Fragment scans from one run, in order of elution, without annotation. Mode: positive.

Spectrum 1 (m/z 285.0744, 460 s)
m/z  相対強度
89.042  42
104.057  33
105.035  39
117.051  31
118.074  59
140.022  45
167.083  29
189.815  10
216.012  29
239.124  13
257.056  10
267.966  43
285.077  999

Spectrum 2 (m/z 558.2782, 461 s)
m/z  相対強度
91.046  47
105.063  53
125.002  43
142.019  43
166.006  43
168.063  48
255.986  43
266.005  47
271.207  119
272.200  50
278.019  45
279.034  74
283.206  48
299.192  81
308.048  81
311.180  48
313.197  49
324.061  151
325.093  75
325.198  41
326.057  110
329.208  215
331.230  195
347.215  999
348.218  228
349.229  41
349.357  78
352.035  46
365.238  178
370.036  48
397.022  74
475.913  44
489.246  58
498.120  44
524.229  42
556.092  43

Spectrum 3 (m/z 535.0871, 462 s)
m/z  相対強度
109.043  287
114.029  83
273.039  99
277.128  81
284.085  80
292.097  81
307.026  80
310.035  76
313.052  667
315.056  180
316.061  83
341.047  109
342.042  130
344.185  72
351.059  161
352.090  83
355.023  74
356.031  400
359.060  999
359.810  72
360.053  237
361.056  262
368.788  76
369.045  78
373.016  74
376.024  93
380.014  76
383.051  72
388.049  103
393.099  87
397.024  80
413.061  74
414.132  80
415.156  89
430.058  111
432.075  105

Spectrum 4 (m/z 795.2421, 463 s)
m/z  相対強度
100.031  77
144.049  48
376.129  999
377.126  196
378.132  81
420.115  373
421.118  140
422.118  71

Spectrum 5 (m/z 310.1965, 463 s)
m/z  相対強度
107.044  228
114.993  295
125.085  295
131.965  268
139.006  255
150.975  241
253.129  208
293.245  268
310.194  999

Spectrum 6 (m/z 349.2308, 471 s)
m/z  相対強度
82.015  88
108.083  264
139.081  509
222.935  98
265.183  411
276.863  49
277.185  578
291.101  480
295.183  215
301.206  999
303.016  588
313.211  999
318.318  245
331.224  539

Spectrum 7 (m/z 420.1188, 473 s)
m/z  相対強度
94.062  62
100.033  122
113.027  64
114.036  360
116.047  132
128.048  287
144.045  373
160.039  47
287.043  56
330.123  337
376.125  999
377.134  213
378.129  128
402.106  146

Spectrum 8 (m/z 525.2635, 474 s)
m/z  相対強度
105.067  69
107.079  51
267.219  51
271.192  58
273.222  49
283.213  104
285.213  68
286.210  49
295.204  312
296.195  45
301.214  999
302.210  103
313.215  478
314.210  60
319.224  266
320.228  170
331.219  890
332.223  127
333.225  56
349.228  124
350.235  75
489.236  85

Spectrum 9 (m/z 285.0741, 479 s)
m/z  相対強度
91.047  32
104.064  53
116.043  46
116.920  14
118.081  52
119.062  29
119.124  29
120.075  15
120.961  13
125.011  46
144.048  66
150.095  9
154.049  44
238.196  38
257.210  7
257.928  11
281.114  9
285.074  999

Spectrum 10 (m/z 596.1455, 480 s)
m/z  相対強度
97.020  80
101.032  94
128.062  59
133.049  98
144.036  115
266.011  78
303.216  76
305.082  63
314.816  80
318.054  61
330.148  113
330.792  82
332.088  65
336.059  628
347.085  84
350.079  162
365.911  61
376.129  84
383.166  76
400.127  76
403.979  86
405.251  82
417.098  63
434.088  63
435.141  68
445.073  63
516.362  94
518.192  65
534.149  641
535.128  96
543.190  80
544.134  86
552.151  999
552.916  63
553.158  129
554.169  131

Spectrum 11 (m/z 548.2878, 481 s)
m/z  相対強度
101.063  211
103.036  999
114.035  224
120.079  220
145.079  185
182.011  181
271.035  172
303.944  155
304.037  190
310.952  280
324.281  177
341.057  185
354.133  177
355.093  172
374.284  164
375.823  172
380.948  155
388.918  172
404.052  146
413.849  207
416.111  168
418.991  164
427.790  172
427.940  168
430.133  164
434.037  146
436.874  181
457.197  168
460.988  198
477.924  168
484.962  172
485.356  202
486.111  228
486.260  159
505.832  146
509.206  194

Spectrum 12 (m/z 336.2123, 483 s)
m/z  相対強度
105.075  117
114.037  111
119.070  126
275.104  84
276.882  60
278.146  102
283.131  126
316.154  18
319.189  75
322.017  51
334.380  66
336.211  999

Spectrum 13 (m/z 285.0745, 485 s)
m/z  相対強度
98.087  51
104.911  8
105.063  39
105.919  13
106.027  25
107.047  33
117.081  56
119.061  56
125.011  35
220.015  71
241.074  38
285.076  999

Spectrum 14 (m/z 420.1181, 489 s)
m/z  相対強度
91.043  41
95.069  54
100.033  70
103.046  59
104.048  66
114.033  445
116.052  113
128.063  67
144.040  319
146.056  47
174.055  71
261.082  76
270.897  52
283.100  56
304.892  60
327.006  55
330.113  110
331.122  88
339.191  43
340.711  58
359.103  69
360.079  49
374.100  47
375.095  67
376.128  999
377.137  176
378.133  69
380.148  49
384.101  73
402.113  125
403.122  54
420.121  71

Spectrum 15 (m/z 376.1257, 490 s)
m/z  相対強度
100.032  126
116.045  323
117.047  217
144.044  330
145.121  149
176.035  123
181.883  42
187.086  158
219.057  58
261.033  155
273.036  181
275.170  107
279.041  71
297.020  45
298.154  139
311.122  103
322.918  155
326.728  97
327.796  55
328.104  252
330.107  171
331.113  71
337.070  61
339.177  126
356.136  103
357.049  116
373.072  61
373.733  58
374.109  999
376.124  456

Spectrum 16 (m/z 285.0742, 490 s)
m/z  相対強度
116.047  25
117.050  54
119.068  58
125.045  22
127.006  42
133.099  30
138.011  35
139.000  20
154.032  24
195.924  20
205.080  8
208.864  15
258.073  29
259.073  27
271.028  37
285.076  999

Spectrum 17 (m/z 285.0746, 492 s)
m/z  相対強度
91.047  53
116.060  95
118.057  59
125.013  57
147.815  19
217.806  31
256.797  12
257.083  48
258.085  86
258.288  8
285.077  999

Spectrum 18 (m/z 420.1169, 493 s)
m/z  相対強度
95.054  65
102.031  78
112.033  57
113.022  75
114.040  192
115.032  52
116.972  70
128.049  200
143.031  62
144.042  287
160.042  95
268.145  73
270.075  67
284.854  57
287.047  42
296.081  96
298.147  57
301.135  101
302.925  44
318.073  60
330.125  515
331.144  114
333.064  51
346.000  42
347.976  52
364.994  85
365.293  47
374.102  73
375.993  65
376.123  999
376.822  54
377.126  163
402.131  112
403.112  59
403.196  49
411.089  54

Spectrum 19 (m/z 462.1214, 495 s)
m/z  相対強度
103.039  158
104.054  179
114.033  225
116.024  175
126.028  137
130.133  112
144.037  400
153.069  121
261.018  187
271.152  142
274.998  221
278.942  125
287.047  133
288.201  154
297.915  117
313.206  171
330.130  137
331.129  112
343.244  133
347.023  108
347.418  133
353.753  133
374.090  208
375.111  117
376.129  999
377.927  146
378.122  121
379.170  196
399.182  117
400.121  166
402.087  266
404.116  125
420.882  112
430.334  142
446.889  108
460.011  183

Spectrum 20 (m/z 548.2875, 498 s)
m/z  相対強度
103.037  668
124.030  205
128.042  271
144.054  283
275.051  217
277.036  193
289.881  217
301.924  193
302.980  277
308.058  229
309.160  217
316.996  199
320.899  283
323.151  223
328.133  271
344.870  265
346.098  199
360.001  187
376.989  187
388.120  253
391.966  265
399.863  301
401.030  180
411.244  205
416.118  999
430.962  253
443.790  223
445.784  283
475.888  199
486.931  307
487.253  253
487.936  211
516.187  235
531.231  247
532.136  536
545.253  253

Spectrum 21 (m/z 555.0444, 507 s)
m/z  相対強度
97.006  185
112.019  208
116.972  84
125.004  508
126.010  232
132.068  88
139.032  69
140.003  77
225.119  84
269.028  86
276.034  100
277.038  528
288.041  86
293.031  102
296.052  210
306.037  86
318.952  90
321.026  110
322.004  77
324.050  999
326.035  73
346.999  93
347.118  75
352.046  93
361.980  73
368.030  256
375.101  88
394.084  71
396.039  731
416.885  157
443.026  108
456.977  71
468.886  88
478.828  75
482.186  75
517.142  73

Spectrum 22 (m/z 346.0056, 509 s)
m/z  相対強度
112.099  445
113.130  375
114.931  242
116.980  299
127.971  210
248.123  235
258.042  216
259.027  267
261.001  337
272.943  242
280.087  305
283.088  140
284.109  89
288.215  89
302.021  999
303.011  229
308.027  223
317.020  108
323.891  197
327.173  204

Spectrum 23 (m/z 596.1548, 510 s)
m/z  相対強度
115.032  256
123.049  208
144.039  272
160.035  219
288.085  203
300.089  278
318.087  198
332.083  203
336.079  625
337.096  283
338.082  679
339.956  272
342.042  219
343.090  198
350.083  198
350.192  299
351.155  240
358.132  198
385.254  256
390.784  208
392.895  230
394.054  230
405.128  219
415.002  310
421.308  315
427.952  214
481.245  203
483.947  198
496.288  203
534.157  614
537.052  294
540.188  214
548.844  198
552.155  999
553.155  203
554.936  219

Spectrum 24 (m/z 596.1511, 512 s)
m/z  相対強度
95.068  344
144.041  192
147.109  284
175.104  245
273.001  245
288.052  218
304.083  258
304.153  331
318.048  470
330.124  516
333.120  284
336.067  906
345.101  265
350.070  212
371.146  199
386.933  311
400.124  291
420.868  265
421.322  265
423.327  218
439.109  218
445.908  278
459.807  304
461.152  284
479.055  199
486.862  265
491.904  258
525.520  218
534.181  245
535.147  218
542.116  232
552.150  999
554.170  542
560.109  205
578.131  225
579.030  291

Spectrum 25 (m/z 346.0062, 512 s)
m/z  相対強度
91.040  214
96.069  264
102.926  178
112.101  457
123.022  307
172.059  100
258.025  414
259.060  264
259.995  193
280.140  164
290.680  114
296.790  150
302.020  999
302.892  371
309.052  185
311.871  128
319.219  293
327.189  178

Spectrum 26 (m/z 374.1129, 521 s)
m/z  相対強度
98.986  107
114.037  442
116.045  621
116.963  137
117.048  52
117.096  61
119.076  79
122.086  155
128.044  100
136.852  43
143.924  82
144.041  999
145.036  64
254.097  113
285.040  79
288.839  70
294.173  110
296.133  104
297.143  100
304.044  113
312.057  43
314.093  213
328.095  487
329.877  52
330.117  658
331.130  411
332.116  70
334.120  107
338.124  49
340.120  134
341.119  131
354.753  61
356.118  149
359.220  110
372.434  55
374.108  649

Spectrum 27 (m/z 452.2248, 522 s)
m/z  相対強度
84.070  392
140.160  138
141.006  61
178.079  323
180.078  392
207.099  77
276.081  330
289.137  446
306.160  999
307.154  522
311.120  138
317.896  215
325.924  246
339.138  246
349.211  254
352.169  753
352.663  92
353.881  230
355.853  353
365.109  246
378.204  415
379.220  261
389.206  246
401.288  254
406.370  323
414.275  292
423.899  392
424.059  154
434.197  453
434.353  261
435.228  369

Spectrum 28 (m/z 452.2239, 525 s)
m/z  相対強度
98.944  269
101.051  205
115.050  379
128.038  137
151.099  192
179.095  173
180.074  255
180.157  137
204.900  146
206.093  128
235.086  192
266.901  137
277.120  132
279.106  205
289.208  164
291.142  141
306.182  903
306.665  182
314.189  160
316.884  237
341.144  150
352.181  953
353.194  114
355.269  160
366.053  178
377.202  160
382.277  150
388.195  155
393.938  132
397.135  141
406.194  269
407.216  155
432.228  114
434.225  999
435.191  146
443.961  160

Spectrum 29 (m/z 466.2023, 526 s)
m/z  相対強度
91.043  229
106.048  100
109.048  237
115.051  209
192.089  197
252.097  185
269.793  68
279.913  80
282.134  189
288.217  148
289.038  100
291.038  104
297.044  136
302.812  44
306.173  999
306.869  165
307.863  177
308.276  56
308.999  68
321.109  361
322.123  180
330.847  160
350.052  112
351.943  165
352.174  582
353.169  100
376.116  132
377.029  72
392.238  112
393.214  96
396.842  84
399.944  177
418.259  64
421.948  132
448.195  160
449.214  40

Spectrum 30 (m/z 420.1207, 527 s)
m/z  相対強度
97.084  117
102.029  75
104.049  162
105.041  129
114.029  114
116.055  117
144.042  129
174.128  84
279.147  117
283.105  114
288.033  51
296.145  96
297.139  93
305.948  111
320.087  63
320.309  54
323.994  117
330.127  211
332.191  99
337.175  78
354.800  129
375.812  63
376.133  999
377.137  202
377.910  42
402.110  42

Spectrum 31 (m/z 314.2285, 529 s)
m/z  相対強度
85.021  619
96.037  380
109.098  493
260.207  493
272.137  324
277.153  661
286.125  211
287.143  999
297.127  577
310.805  84
312.217  873

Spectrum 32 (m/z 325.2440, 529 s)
m/z  相対強度
92.048  324
100.070  290
108.091  310
115.979  283
118.066  250
119.078  257
130.925  338
135.106  250
138.100  263
150.051  317
162.110  358
167.937  54
255.162  257
264.195  283
272.708  149
273.173  999
274.187  162
279.090  203
279.335  47
290.203  250
290.289  182
291.180  607
298.926  88
305.055  95
305.714  128
308.228  101

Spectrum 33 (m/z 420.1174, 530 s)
m/z  相対強度
54.909  220
94.059  214
114.029  333
116.040  309
144.034  303
157.072  285
257.912  226
280.092  190
313.848  202
330.116  309
331.108  262
331.898  65
350.099  274
359.208  250
376.010  107
376.123  999
376.833  71
377.140  262
380.141  42
402.101  262
402.250  143

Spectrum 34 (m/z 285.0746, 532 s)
m/z  相対強度
90.038  34
91.047  38
99.002  35
110.109  45
117.058  57
118.058  30
125.005  77
163.006  42
169.126  44
180.118  48
193.079  42
285.079  999

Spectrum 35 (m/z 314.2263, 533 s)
m/z  相対強度
103.047  147
116.977  122
127.081  104
229.829  101
254.135  113
280.032  76
297.109  144
312.211  199
312.704  46
314.230  999

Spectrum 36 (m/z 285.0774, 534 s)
m/z  相対強度
106.060  45
113.035  46
116.042  29
117.043  13
120.081  49
121.082  8
125.013  43
128.029  30
140.016  23
146.969  27
147.095  42
165.108  31
257.169  42
258.093  29
269.040  39
285.076  999

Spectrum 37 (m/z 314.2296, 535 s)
m/z  相対強度
106.965  163
265.988  108
270.798  43
287.122  106
311.861  40
312.696  31
314.229  999

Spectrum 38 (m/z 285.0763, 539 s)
m/z  相対強度
89.036  53
98.974  37
104.043  75
116.054  24
117.055  20
118.058  25
125.008  18
127.009  9
131.054  9
255.062  9
257.083  64
258.948  15
267.032  17
269.207  19
274.871  13
285.076  999

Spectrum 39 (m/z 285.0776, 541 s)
m/z  相対強度
91.056  42
103.061  43
104.932  12
113.005  32
117.859  9
125.009  30
127.918  17
138.998  37
141.032  26
193.125  42
249.032  23
257.077  65
285.079  999

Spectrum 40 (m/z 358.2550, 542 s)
m/z  相対強度
95.079  251
96.868  24
106.970  172
144.037  238
177.998  131
258.052  148
293.084  34
296.982  114
297.180  52
321.809  114
322.343  52
323.062  100
326.059  55
327.107  90
342.004  103
358.255  999

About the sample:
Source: Homo sapiens
Acquired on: micrOTOF-Q II
Material: blood
Clinical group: COVID-19 (SARS-CoV-2), hospitalized
Method: reverse phase C18, ESI positive, micrOTOF-Q II
Extract: acetonitrile-methanol (1:1)
Project: Randomized clinical trial for the treatment of moderate to severe cases of the disease caused by the new coronavirus-2019 with chloroquine and placebo versus chloroquine and colchicine
MassIVE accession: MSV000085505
